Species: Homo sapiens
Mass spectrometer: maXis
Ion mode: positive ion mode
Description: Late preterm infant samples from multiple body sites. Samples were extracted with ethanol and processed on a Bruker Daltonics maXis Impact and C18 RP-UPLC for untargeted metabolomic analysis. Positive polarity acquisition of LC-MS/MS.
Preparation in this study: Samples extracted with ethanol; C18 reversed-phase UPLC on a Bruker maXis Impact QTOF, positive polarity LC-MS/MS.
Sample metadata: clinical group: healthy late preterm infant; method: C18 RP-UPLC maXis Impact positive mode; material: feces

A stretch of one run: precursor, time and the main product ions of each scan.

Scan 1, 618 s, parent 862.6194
mz,intensity
115.076,509
117.092,999
157.124,442
175.135,949
186.127,389
233.178,529
389.256,608
447.298,704
505.340,535
563.383,460
621.424,650
679.463,430
737.508,350
795.552,414

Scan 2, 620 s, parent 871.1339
mz,intensity
117.092,999
157.106,405
157.125,482
175.135,838
186.126,514
233.179,506
389.257,559
447.296,689
505.337,583
563.382,674
621.422,738
679.467,656
680.469,405
737.509,636

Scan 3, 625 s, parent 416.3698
mz,intensity
107.049,22
111.045,24
122.071,23
123.080,44
135.086,26
145.102,31
150.070,228
151.077,999
152.082,196
164.081,47
177.093,44
191.109,220
192.110,23
416.368,261

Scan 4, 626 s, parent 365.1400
mz,intensity
105.033,51
145.107,35
149.026,47
243.102,66
363.214,42
365.141,999

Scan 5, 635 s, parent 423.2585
mz,intensity
134.985,96
152.997,430
162.982,610
180.991,999
181.996,85
199.003,161
237.050,50
421.201,60

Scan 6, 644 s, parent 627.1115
mz,intensity
155.082,130
174.074,250
203.096,253
204.092,110
232.115,216
261.139,135
317.177,346
438.290,93
447.296,119
505.337,87
542.013,96
624.038,999
625.037,201
625.506,898

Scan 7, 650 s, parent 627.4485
mz,intensity
117.091,161
174.075,154
203.094,184
232.116,161
233.176,141
319.193,228
389.253,142
447.298,201
481.226,132
505.338,183
563.381,163
621.419,139
624.038,999
625.504,426

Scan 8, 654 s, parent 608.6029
mz,intensity
224.240,113
236.240,999
237.243,192
238.249,22
250.257,125
251.259,24
254.251,176
255.257,32
264.271,24
268.268,14
354.373,16
572.583,19
590.595,65
591.592,33

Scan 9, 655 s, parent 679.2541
mz,intensity
283.272,23
337.108,473
338.112,101
365.139,999
366.144,261
367.143,28
677.457,48
677.572,304

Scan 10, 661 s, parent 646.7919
mz,intensity
117.091,473
155.080,567
174.073,983
175.073,596
175.134,410
203.092,852
232.116,999
233.110,463
249.066,389
337.109,850
389.258,562
447.294,589
505.338,476
563.380,529

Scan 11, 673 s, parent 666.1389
mz,intensity
117.093,861
175.137,510
203.096,598
232.116,495
339.291,688
371.245,448
389.259,630
447.296,577
496.334,480
505.338,999
563.375,519
621.423,586
663.456,469
664.486,603

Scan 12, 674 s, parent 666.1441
mz,intensity
117.092,693
175.136,486
203.094,670
232.116,574
389.254,999
409.273,691
438.292,783
447.294,861
496.333,838
505.337,790
563.386,589
621.421,735
622.431,471
663.461,477

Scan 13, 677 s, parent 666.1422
mz,intensity
117.092,695
175.136,373
380.250,370
389.253,576
409.270,541
409.773,424
438.295,743
447.296,999
467.312,753
467.812,411
505.336,760
525.359,408
563.379,577
621.422,826

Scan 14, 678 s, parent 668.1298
mz,intensity
117.091,88
175.136,93
313.203,81
331.215,84
389.252,134
409.268,86
438.289,111
447.298,111
467.314,153
496.333,96
505.339,153
563.383,81
621.422,146
668.131,999

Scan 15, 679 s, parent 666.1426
mz,intensity
117.092,506
175.136,361
389.254,542
409.268,396
438.293,332
447.296,560
495.270,999
496.275,409
505.339,489
551.332,651
563.382,399
607.390,499
621.423,422
663.463,382

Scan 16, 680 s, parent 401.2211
mz,intensity
147.119,306
191.142,164
208.040,153
246.095,100
248.076,322
264.103,192
271.113,139
344.667,152
345.167,128
352.681,999
353.184,442
353.680,391
354.181,195
399.311,442

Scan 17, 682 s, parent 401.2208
mz,intensity
147.118,120
191.144,184
246.098,121
248.072,181
250.071,135
264.103,271
271.113,122
324.651,197
344.665,103
352.682,999
353.184,410
353.684,389
354.183,168
399.311,360

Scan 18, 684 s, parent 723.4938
mz,intensity
439.209,101
495.269,653
496.274,225
551.335,845
552.333,309
553.344,90
607.396,895
608.400,285
609.407,79
663.456,509
664.460,279
665.464,64
685.443,999
686.450,349

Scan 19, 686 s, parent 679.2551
mz,intensity
337.108,539
338.112,72
365.139,999
366.143,192
367.140,39
389.253,40
495.268,97
505.337,36
551.333,87
607.397,75
608.395,48
663.456,70
664.462,41
677.466,45

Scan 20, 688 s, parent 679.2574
mz,intensity
337.108,491
338.111,79
365.138,999
366.142,215
367.137,36
380.247,39
389.253,26
447.293,39
467.313,28
495.273,30
551.327,29
607.384,47
621.421,27
677.131,46

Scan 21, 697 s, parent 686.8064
mz,intensity
117.091,93
261.138,64
389.250,65
409.272,97
409.770,60
438.294,112
447.298,155
467.313,99
505.338,76
525.352,68
563.382,93
621.421,79
679.463,72
686.807,999

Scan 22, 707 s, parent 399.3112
mz,intensity
109.101,100
115.964,112
116.973,44
117.960,66
147.117,63
151.982,62
161.134,100
397.301,45
397.393,48
399.311,999

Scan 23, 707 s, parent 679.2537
mz,intensity
117.091,37
157.104,31
283.265,247
284.262,48
337.108,519
338.108,87
365.137,999
366.142,209
367.137,28
409.271,41
438.288,28
447.297,50
496.334,41
525.362,35

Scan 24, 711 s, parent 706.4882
mz,intensity
365.139,658
366.143,160
380.246,46
389.255,53
409.267,55
438.291,51
447.293,65
467.312,74
496.333,65
505.336,62
563.374,50
621.425,75
679.461,57
706.488,999

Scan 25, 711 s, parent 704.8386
mz,intensity
117.092,100
309.282,158
365.139,999
366.141,115
389.250,85
409.273,90
438.296,75
447.294,109
467.315,112
496.336,87
505.341,79
563.381,73
621.419,99
679.462,74

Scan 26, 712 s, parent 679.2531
mz,intensity
115.966,19
133.977,30
283.268,155
284.267,31
337.108,526
338.112,104
365.138,999
366.140,189
367.142,37

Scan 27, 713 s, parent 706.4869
mz,intensity
115.076,39
175.134,55
365.137,514
366.140,99
389.252,60
409.272,64
438.289,84
447.292,76
467.312,68
496.332,53
563.377,63
621.422,39
679.466,63
706.489,999

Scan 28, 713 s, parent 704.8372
mz,intensity
117.092,124
309.281,140
365.138,999
366.140,150
389.254,126
409.269,188
438.291,180
447.293,227
467.315,150
505.336,115
525.356,141
563.385,114
621.419,106
679.463,160

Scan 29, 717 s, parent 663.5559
mz,intensity
189.008,23
191.001,28
339.185,77
340.189,23
341.182,39
357.195,62
359.193,37
661.546,35
663.556,999

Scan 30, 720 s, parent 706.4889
mz,intensity
117.092,56
365.138,346
366.141,61
389.252,46
409.272,60
438.290,59
438.792,42
447.297,67
467.312,67
496.332,57
505.335,42
525.352,53
621.417,46
706.487,999

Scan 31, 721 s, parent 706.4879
mz,intensity
117.091,59
365.139,312
366.141,70
380.248,44
389.254,42
409.267,54
438.289,65
447.293,60
467.313,77
496.333,44
505.334,52
563.381,46
679.464,59
706.488,999

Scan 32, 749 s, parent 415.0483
mz,intensity
105.034,259
149.060,999
150.062,77
150.985,122
168.996,77
177.001,35
194.975,25
195.009,56
212.987,106
239.004,117
257.013,32
265.017,48
283.028,195
284.032,32
